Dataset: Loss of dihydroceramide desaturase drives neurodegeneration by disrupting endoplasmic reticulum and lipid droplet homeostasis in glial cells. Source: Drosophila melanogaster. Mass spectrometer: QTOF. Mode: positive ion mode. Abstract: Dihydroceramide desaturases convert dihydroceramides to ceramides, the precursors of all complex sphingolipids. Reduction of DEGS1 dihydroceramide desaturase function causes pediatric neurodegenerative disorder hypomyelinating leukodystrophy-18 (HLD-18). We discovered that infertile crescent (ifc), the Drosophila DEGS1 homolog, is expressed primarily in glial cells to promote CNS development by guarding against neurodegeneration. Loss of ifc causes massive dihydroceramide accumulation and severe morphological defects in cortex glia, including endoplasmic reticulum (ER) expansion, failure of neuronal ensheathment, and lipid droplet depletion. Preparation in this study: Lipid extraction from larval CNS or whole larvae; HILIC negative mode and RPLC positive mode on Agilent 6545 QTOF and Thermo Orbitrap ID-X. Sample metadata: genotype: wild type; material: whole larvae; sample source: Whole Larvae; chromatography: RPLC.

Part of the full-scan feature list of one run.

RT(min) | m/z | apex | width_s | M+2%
1.33 | 207.006 | 5.0e3 | 2 | -
1.33 | 324.059 | 4.9e3 | 3 | -
1.33 | 302.136 | 4.9e3 | 2 | -
1.33 | 244.130 | 4.6e3 | 2 | -
1.33 | 268.103 | 4.4e3 | 2 | -
1.33 | 436.160 | 4.2e3 | 2 | -
1.33 | 98.096 | 3.7e3 | 3 | -
1.33 | 106.050 | 3.2e3 | 2 | -
1.33 | 337.145 | 3.2e3 | 2 | -
1.33 | 402.240 | 3.1e3 | 3 | -
1.33 | 338.184 | 3.0e3 | 2 | -
1.33 | 244.165 | 2.9e3 | 3 | -
1.33 | 219.006 | 2.9e3 | 2 | -
1.33 | 317.218 | 2.3e3 | 2 | -
1.33 | 129.102 | 2.3e3 | 3 | -
1.33 | 546.290 | 2.3e3 | 2 | -
1.33 | 469.071 | 2.1e3 | 2 | -
1.33 | 499.289 | 2.0e3 | 2 | -
1.33 | 302.243 | 1.8e3 | 3 | -
1.33 | 80.974 | 1.0e4 | 2 | -
1.33 | 205.154 | 9.8e3 | 3 | -
1.33 | 166.063 | 8.5e3 | 3 | -
1.33 | 282.120 | 8.1e3 | 2 | -
1.33 | 545.069 | 7.7e3 | 2 | -
1.33 | 144.102 | 7.2e3 | 3 | -
1.33 | 399.145 | 6.6e3 | 3 | -
1.33 | 357.056 | 6.2e3 | 2 | -
1.33 | 124.087 | 5.6e3 | 2 | -
1.33 | 686.098 | 5.5e3 | 2 | -
1.33 | 544.060 | 4.9e3 | 1 | -
1.33 | 272.172 | 4.6e3 | 4 | -
1.33 | 350.228 | 4.6e3 | 5 | -
1.33 | 1135.019 | 4.3e3 | 3 | -
1.33 | 288.204 | 4.2e3 | 2 | -
1.33 | 80.050 | 4.1e3 | 4 | -
1.33 | 247.140 | 4.0e3 | 2 | -
1.33 | 62.963 | 3.5e3 | 3 | -
1.33 | 313.031 | 3.5e3 | 2 | -
1.33 | 131.128 | 3.4e3 | 3 | -
1.33 | 191.140 | 3.4e3 | 3 | -
1.33 | 229.130 | 3.3e3 | 2 | -
1.33 | 511.097 | 3.0e3 | 2 | -
1.33 | 274.187 | 2.7e3 | 3 | -
1.33 | 88.086 | 2.5e3 | 5 | -
1.33 | 225.123 | 2.4e3 | 4 | -
1.33 | 78.034 | 2.3e3 | 3 | -
1.33 | 221.150 | 2.2e3 | 2 | -
1.33 | 157.107 | 2.1e3 | 4 | -
1.33 | 289.162 | 2.1e3 | 2 | -
1.33 | 425.213 | 2.0e3 | 3 | -
1.33 | 85.064 | 2.0e3 | 3 | -
1.33 | 115.087 | 2.0e3 | 2 | -
1.33 | 388.255 | 1.7e3 | 2 | -
1.33 | 445.072 | 1.5e3 | 2 | -
1.34 | 1146.008 | 1.0e4 | 2 | -
1.34 | 370.053 | 8.9e3 | 2 | -
1.34 | 100.076 | 8.8e3 | 4 | -
1.34 | 689.211 | 8.7e3 | 3 | -
1.34 | 171.150 | 7.9e3 | 3 | -
1.34 | 144.048 | 7.1e3 | 4 | -
1.34 | 102.091 | 6.8e3 | 9 | -
1.34 | 114.102 | 4.9e3 | 3 | -
1.34 | 432.223 | 4.8e3 | 1 | -
1.34 | 626.145 | 4.5e3 | 2 | -
1.34 | 133.098 | 4.2e3 | 2 | -
1.34 | 325.114 | 3.9e3 | 4 | -
1.34 | 304.100 | 3.7e3 | 4 | -
1.34 | 625.134 | 3.2e3 | 2 | -
1.34 | 106.029 | 2.7e3 | 2 | -
1.34 | 117.102 | 1.4e3 | 5 | -
1.35 | 305.001 | 1.0e4 | 3 | -
1.35 | 195.003 | 9.6e3 | 4 | -
1.35 | 331.148 | 7.7e3 | 2 | -
1.35 | 648.127 | 7.0e3 | 2 | -
1.35 | 290.085 | 5.6e3 | 3 | -
1.35 | 300.004 | 4.3e3 | 4 | -
1.35 | 230.187 | 4.3e3 | 4 | -
1.35 | 380.167 | 3.3e3 | 2 | -
1.35 | 647.117 | 3.2e3 | 2 | -
1.35 | 150.077 | 2.9e3 | 7 | -
1.35 | 221.019 | 2.8e3 | 2 | -
1.35 | 1153.997 | 2.7e3 | 2 | -
1.35 | 543.132 | 2.2e3 | 7 | -
1.35 | 707.221 | 2.2e3 | 5 | -
1.35 | 260.990 | 2.0e3 | 2 | -
1.35 | 379.038 | 2.0e3 | 2 | -
1.35 | 425.970 | 1.9e3 | 2 | -
1.35 | 172.096 | 1.7e3 | 2 | -
1.35 | 347.122 | 1.5e3 | 4 | -
1.35 | 298.993 | 1.4e3 | 3 | -
1.36 | 539.218 | 9.6e3 | 2 | -
1.36 | 327.994 | 9.0e3 | 3 | -
1.36 | 485.064 | 7.6e3 | 4 | -
1.36 | 168.964 | 6.1e3 | 4 | -
1.36 | 90.976 | 4.8e3 | 3 | -
1.36 | 213.075 | 4.3e3 | 10 | -
1.36 | 239.112 | 4.0e3 | 3 | -
1.36 | 179.091 | 3.9e3 | 2 | -
1.36 | 392.034 | 3.7e3 | 3 | -
1.36 | 336.225 | 3.4e3 | 2 | -
